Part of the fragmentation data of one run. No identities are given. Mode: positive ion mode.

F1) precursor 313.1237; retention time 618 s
strong (>30%): 83.079 257.036
medium (5-30%): 175.000 227.077 295.221 296.197
weak (<5%): 231.039 283.117

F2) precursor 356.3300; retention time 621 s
strong (>30%): 311.316 338.362 339.231
medium (5-30%): 240.277 255.208 256.238 265.213 266.273 267.265 268.077 272.266 283.198 284.251 285.034 293.226 296.265 300.127 320.329 321.269 324.240 325.261 347.298

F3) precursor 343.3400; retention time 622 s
strong (>30%): 280.193 298.287 311.144 325.199
medium (5-30%): 172.132 173.093 240.133 243.092 255.187 271.241 273.230 283.166 285.251 286.166 296.235 297.241 299.176 312.101 312.950 315.216 326.180 327.164

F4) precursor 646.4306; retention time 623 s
strong (>30%): 313.123
medium (5-30%): 133.087 257.059 261.224 369.187
weak (<5%): 145.088 177.114 177.166 243.212 278.251

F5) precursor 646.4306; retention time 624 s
strong (>30%): 278.212 369.167
medium (5-30%): 243.147 261.208 313.094 503.262 629.413
weak (<5%): 628.523

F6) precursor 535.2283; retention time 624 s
strong (>30%): 411.101 467.165
medium (5-30%): 181.028 231.081 355.038
weak (<5%): 151.017 175.017 313.123 369.187

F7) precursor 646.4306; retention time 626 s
strong (>30%): 278.242 369.122
medium (5-30%): 243.206 261.209 313.122 503.323 629.395
weak (<5%): 369.945 441.345 611.497 628.325

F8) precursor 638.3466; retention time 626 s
strong (>30%): 369.186 561.207 582.252
medium (5-30%): 393.091 394.095 525.184 526.189 547.190 581.249
weak (<5%): 175.017 313.122 337.026 351.116 470.126 505.145 519.197 529.179 593.238

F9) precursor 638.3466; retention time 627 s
strong (>30%): 582.305 593.260
medium (5-30%): 561.248 581.331 621.346
weak (<5%): 583.232 594.057 620.465

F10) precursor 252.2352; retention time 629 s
strong (>30%): 234.156 235.201
medium (5-30%): 121.132 216.167 217.184 233.218
weak (<5%): 124.153 137.124 154.198 163.117 169.048 182.087 192.168 206.156 210.148 220.096 221.025 236.056

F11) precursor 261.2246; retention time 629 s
strong (>30%): 243.166
medium (5-30%): 135.105 147.077 149.106 161.197 163.110 173.113 177.133 187.124 233.268 243.821
weak (<5%): 113.098 121.116 145.107 153.060 159.152 175.092 201.157 205.145 215.172

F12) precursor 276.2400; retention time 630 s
strong (>30%): 259.232
medium (5-30%): 161.121 241.167 258.228
weak (<5%): 149.152 163.160 175.128 231.293

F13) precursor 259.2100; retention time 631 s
strong (>30%): 175.178 241.191
medium (5-30%): 145.092 159.103 161.118 171.118 189.145 231.226
weak (<5%): 147.159 173.104 185.127 199.166 203.114 215.247 242.231

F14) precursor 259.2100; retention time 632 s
strong (>30%): 175.143 241.187
medium (5-30%): 145.071 159.064 161.105 171.188 189.115 231.198
weak (<5%): 157.131 173.072 185.110 199.131 203.083 215.226 217.216 242.072

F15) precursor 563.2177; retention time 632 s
strong (>30%): 113.097 369.187
medium (5-30%): 159.827 181.028 313.122 337.942 361.709 395.100 416.037 436.782 451.172 505.229

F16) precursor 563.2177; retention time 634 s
strong (>30%): 195.009 369.133 451.218 478.212 505.292 507.316 531.206 545.298 546.296
medium (5-30%): 320.153 371.155 475.309 477.195 503.349 504.328 506.374 518.324 519.320 521.177 528.598 544.667 554.300

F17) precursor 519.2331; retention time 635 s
strong (>30%): 233.096 463.169 519.233
medium (5-30%): 369.187
weak (<5%): 151.053 181.028 203.085 251.107 283.112 313.123 331.134 387.197 407.106

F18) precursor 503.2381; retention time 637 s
strong (>30%): 315.104 353.194 371.188 447.192
medium (5-30%): 458.322 485.295
weak (<5%): 457.426 486.352

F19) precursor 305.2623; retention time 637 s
strong (>30%): 249.040 273.117 287.160 288.184
medium (5-30%): 133.022 151.010 179.070 231.079 245.077 259.122 263.212 269.154 277.067
weak (<5%): 121.118 159.149 165.104 175.158 199.105 203.148 235.117 243.184 261.239

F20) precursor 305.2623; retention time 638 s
strong (>30%): 249.063 273.053 287.155 288.169
medium (5-30%): 133.098 151.153 165.197 179.078 217.121 221.121 231.099 245.130 259.262 261.243 263.269 269.101 277.165
weak (<5%): 135.163 199.141 203.112 209.187 247.226

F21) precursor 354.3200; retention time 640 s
strong (>30%): 103.077
medium (5-30%): 119.071 318.243
weak (<5%): 94.069 106.881 162.001 163.134 188.018 234.949 259.202 280.176 327.191 339.214

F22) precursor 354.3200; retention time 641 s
strong (>30%): 103.090 175.081 267.072 309.220 336.235 337.213
medium (5-30%): 169.176 194.156 250.744 252.243 280.174 282.232 290.331 294.233 298.284 318.310 319.311 322.240
weak (<5%): 200.101 299.127 310.292 326.143

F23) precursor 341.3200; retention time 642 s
strong (>30%): 223.108 251.146 278.238 293.222 296.312 323.225 324.273
medium (5-30%): 158.123 172.145 196.198 205.135 207.186 210.099 241.162 269.205 277.213 279.274 281.141 294.220 295.137 305.195 309.183

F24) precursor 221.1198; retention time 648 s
strong (>30%): 153.069 165.062 179.131 193.232
medium (5-30%): 63.044 107.119 120.999 124.097 133.125 137.018 138.172 147.194 149.081 161.174 163.212 180.019 204.151 205.237
weak (<5%): 105.129 173.126

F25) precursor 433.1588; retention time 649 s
strong (>30%): 279.089 321.007 377.123
medium (5-30%): 215.140 223.060 244.969 335.212
weak (<5%): 159.039 187.105 226.978 271.336 322.942 415.331

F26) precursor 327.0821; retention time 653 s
strong (>30%): 250.943 253.205 310.329
medium (5-30%): 175.084 235.180 259.176 267.226 271.251 281.173 282.293 295.146 299.185 309.259
weak (<5%): 99.039 203.150 213.225 215.189 239.304 251.903 255.149 257.055 291.328

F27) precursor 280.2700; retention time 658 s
strong (>30%): 245.194 263.219
medium (5-30%): 262.236
weak (<5%): 142.080 149.089 156.124 165.153 170.152 179.148 184.137 224.161 244.188

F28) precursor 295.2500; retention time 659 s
strong (>30%): 260.239 277.250 278.223
medium (5-30%): 170.174 171.114 196.250 197.157 242.197 259.219 276.260
weak (<5%): 153.072 156.115 161.122 175.228 241.210

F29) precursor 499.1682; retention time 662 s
strong (>30%): 443.195 471.232 481.335
medium (5-30%): 233.184 311.295 319.210 327.323 381.185 409.433 419.252 431.114 439.067 441.257 453.398 454.260 464.200 467.253 470.441 478.756 480.668 482.333 489.356

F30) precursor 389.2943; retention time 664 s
strong (>30%): 371.220
medium (5-30%): 326.201 333.135 343.351 344.191 357.178 372.254 380.360
weak (<5%): 233.275 299.231 315.165 329.191 345.241 361.291 373.210

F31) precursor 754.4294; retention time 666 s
strong (>30%): 261.201 278.265 477.200
medium (5-30%): 421.318 469.357 669.590 736.746 737.597 745.747
weak (<5%): 173.152 177.197 233.272 300.299 459.342 587.124 613.627 656.877 679.498 711.127 719.602 723.153 742.927

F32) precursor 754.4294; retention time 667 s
strong (>30%): 278.225 477.289
medium (5-30%): 163.130 243.217 261.303 421.275 736.479 737.329 745.417
weak (<5%): 187.152 368.292 435.174 475.962 495.669 613.604 691.515 694.479 696.412 698.360 719.573 722.108 732.208

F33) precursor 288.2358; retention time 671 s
strong (>30%): 106.081 270.210 271.272
medium (5-30%): 88.095 176.851 178.168 203.949 227.286 228.248 231.198 242.162 245.259 246.308 256.161 260.212 269.320
weak (<5%): 127.066 183.104 188.213 217.266 272.048 273.340

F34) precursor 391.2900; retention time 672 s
strong (>30%): 113.018 148.938 279.097 331.179 373.230
medium (5-30%): 167.006 259.243 261.189 269.209 304.211 332.274 335.152 345.271 346.222 349.369 355.200 359.080 363.270 374.211 375.285
weak (<5%): 165.166 347.118

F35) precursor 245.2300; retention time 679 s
strong (>30%): 121.092 133.082 147.086 149.088 161.115 163.112 175.119 189.130 203.134 217.161
medium (5-30%): 95.098 105.138 107.079 109.099 119.081 123.114 135.057 137.117 151.108 177.100 227.181
weak (<5%): 165.173

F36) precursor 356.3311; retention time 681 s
strong (>30%): 269.150 338.326 339.320
medium (5-30%): 161.147 195.190 221.254 267.046 268.048 273.093 274.191 282.331 296.258 299.282 300.175 310.335 311.256 320.278 324.297 326.882 336.205 337.219 341.134

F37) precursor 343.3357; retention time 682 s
strong (>30%): 280.257 325.301
medium (5-30%): 243.196 271.240 299.257 307.239 326.299
weak (<5%): 205.184 223.175 253.251 261.307 264.964 272.000 281.340 283.276 287.247 298.227 311.244 327.217 333.973

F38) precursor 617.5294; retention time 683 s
strong (>30%): 320.274 581.526 599.483 600.570 608.968
medium (5-30%): 233.253 358.174 412.188 418.297 491.986 495.052 515.120 522.520 528.748 533.381 543.578 557.429 572.333 576.652 582.449 585.266 588.545

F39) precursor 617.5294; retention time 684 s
strong (>30%): 320.305 581.323 599.451 600.334
medium (5-30%): 233.107 321.369 362.791 389.906 407.245 490.030 519.846 557.700 559.176 561.193 580.002 582.307 585.367 593.102 594.467 601.090 608.974 617.535

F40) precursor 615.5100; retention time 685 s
strong (>30%): 318.240 320.351 416.397 557.452 559.434 573.283 597.433 598.445 599.454
medium (5-30%): 317.307 347.251 357.228 358.182 413.016 529.356 539.390 547.347 551.941 574.503 580.550 583.541 607.197

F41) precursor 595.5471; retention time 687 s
strong (>30%): 369.266 396.223 539.196
medium (5-30%): 370.217 529.046 535.410 540.179 549.326 558.289 563.278 577.526 578.340 586.748
weak (<5%): 175.161 320.350 387.400 407.255 502.290 507.306 553.258 576.821 587.505

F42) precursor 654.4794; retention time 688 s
strong (>30%): 200.137 437.288 455.249
medium (5-30%): 299.170 393.282 409.258 637.352
weak (<5%): 200.916 320.255 391.376 634.516 636.571

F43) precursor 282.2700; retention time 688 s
strong (>30%): 282.272
medium (5-30%): 247.236 265.246
weak (<5%): 163.141 207.866 223.235

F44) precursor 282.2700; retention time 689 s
strong (>30%): 247.244 265.245
medium (5-30%): 264.288
weak (<5%): 223.270 245.206 246.273

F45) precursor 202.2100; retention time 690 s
strong (>30%): 202.080 202.209
medium (5-30%): 201.207
weak (<5%): 202.049 202.117 202.128 202.159

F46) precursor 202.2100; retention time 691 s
strong (>30%): 88.073 89.077 103.093
medium (5-30%): 116.157 117.088 145.179 154.175
weak (<5%): 100.107 126.048 127.920 164.013 165.197

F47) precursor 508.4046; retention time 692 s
strong (>30%): 223.054 453.127
medium (5-30%): 125.843 181.028 200.201 205.050 208.156 209.139 213.241 279.118 297.129 392.954 393.128 393.707 397.063 408.715 449.189 481.207
weak (<5%): 97.873

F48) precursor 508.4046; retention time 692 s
strong (>30%): 449.146 453.094 499.534
medium (5-30%): 200.212 223.076 279.170 309.209 397.091 452.389 476.269 490.180 491.266
weak (<5%): 241.088 352.206 395.831 450.147 454.353 463.214 477.231 480.289

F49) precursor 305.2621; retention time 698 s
strong (>30%): 287.214 288.264
medium (5-30%): 132.979 151.104 179.135 227.226 233.261 235.226 245.201 247.176 249.202 259.275 263.228 269.272 273.116 277.218 286.275
weak (<5%): 163.164 221.146 223.137 261.284 288.871

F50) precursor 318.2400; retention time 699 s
strong (>30%): 258.211 300.369 301.253
medium (5-30%): 160.056 171.998 174.138 207.147 234.270 244.236 246.205 276.311 283.270 286.248 302.172 303.305
weak (<5%): 164.095 202.071 209.097 218.264 230.159 245.272 304.297

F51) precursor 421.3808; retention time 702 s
strong (>30%): 222.137 280.197 292.220 393.154 403.231 404.322
medium (5-30%): 217.992 245.225 247.243 263.236 285.161 290.246 349.262 359.074 361.250 365.204 375.302 376.301 377.265 385.263 389.302 392.276

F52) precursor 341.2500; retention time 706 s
strong (>30%): 182.136 293.210 324.241
medium (5-30%): 114.118 166.121 185.160 238.181 275.207 278.228 281.233 294.220 309.214 323.252
weak (<5%): 138.092 139.119 250.196 252.140 260.317 269.209 276.256 295.206 306.280

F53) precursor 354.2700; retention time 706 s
strong (>30%): 103.077
medium (5-30%): 101.913 107.922 165.033 215.096 241.275 264.206 285.011 309.205 334.760 354.271
weak (<5%): 97.122 178.072

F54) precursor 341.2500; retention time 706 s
strong (>30%): 182.083 293.221 324.223
medium (5-30%): 114.063 166.127 238.214 278.207 281.229 294.204 309.190 323.293
weak (<5%): 138.096 139.105 140.087 185.125 208.133 269.180 275.244 276.180 277.179 295.200 306.291

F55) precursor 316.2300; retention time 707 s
strong (>30%): 186.036 256.170 298.245 299.272 316.230
medium (5-30%): 158.042 170.089 172.067 214.132 227.255 244.271 270.273 274.180 281.103 300.345 307.144
weak (<5%): 218.254 231.974 246.157 271.317 284.137 307.753

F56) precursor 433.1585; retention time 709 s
strong (>30%): 279.105 321.038 377.096
medium (5-30%): 215.089 223.031 244.978 335.180
weak (<5%): 159.063 322.879 415.324

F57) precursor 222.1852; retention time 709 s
strong (>30%): 190.125 222.185
medium (5-30%): 176.117
weak (<5%): 95.087 124.121 137.063 165.058 166.060 167.814 193.123 194.089 194.127 204.113 204.143 212.991

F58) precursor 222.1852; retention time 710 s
strong (>30%): 204.106
medium (5-30%): 85.080 123.166 144.079 161.194 165.168 166.135 176.157 179.167 187.190 193.228 194.187 205.173
weak (<5%): 107.130 125.086 153.971 162.132 177.039 185.033 186.180 190.159 194.797

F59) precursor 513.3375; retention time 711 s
strong (>30%): 313.197 314.188 387.252 453.310 481.234 495.226 496.404 513.335
medium (5-30%): 200.205 267.060 283.266 397.220 423.300 441.306 449.294 450.317 452.386 457.156 467.275 468.352 485.413 504.013

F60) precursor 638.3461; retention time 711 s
strong (>30%): 200.203 582.252
medium (5-30%): 146.119 393.090 394.094 481.180 525.185 526.188 581.248
weak (<5%): 175.077 247.136 337.028 338.033 425.115 470.125

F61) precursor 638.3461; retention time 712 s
strong (>30%): 582.276
medium (5-30%): 200.162 439.236 526.350 581.270 621.334
weak (<5%): 421.128 481.240 583.208 593.253

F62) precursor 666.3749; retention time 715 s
strong (>30%): 509.190 621.317
medium (5-30%): 271.208 279.117 335.180 453.128 565.253
weak (<5%): 215.145 223.054 433.158

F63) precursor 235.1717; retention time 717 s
strong (>30%): 179.076 217.153
medium (5-30%): 121.089 135.067 151.153 175.186 189.115 192.964 207.179
weak (<5%): 123.096 137.119 149.155 161.093 163.144 165.162 177.216 191.201 203.172

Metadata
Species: Mus musculus
Instrument: LTQ Orbitrap Velos
Preparation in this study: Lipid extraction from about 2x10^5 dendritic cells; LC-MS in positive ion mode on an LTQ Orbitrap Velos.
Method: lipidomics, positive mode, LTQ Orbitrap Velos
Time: 4 h
Treatment: mock inoculum
Material: dendritic cells
Dataset: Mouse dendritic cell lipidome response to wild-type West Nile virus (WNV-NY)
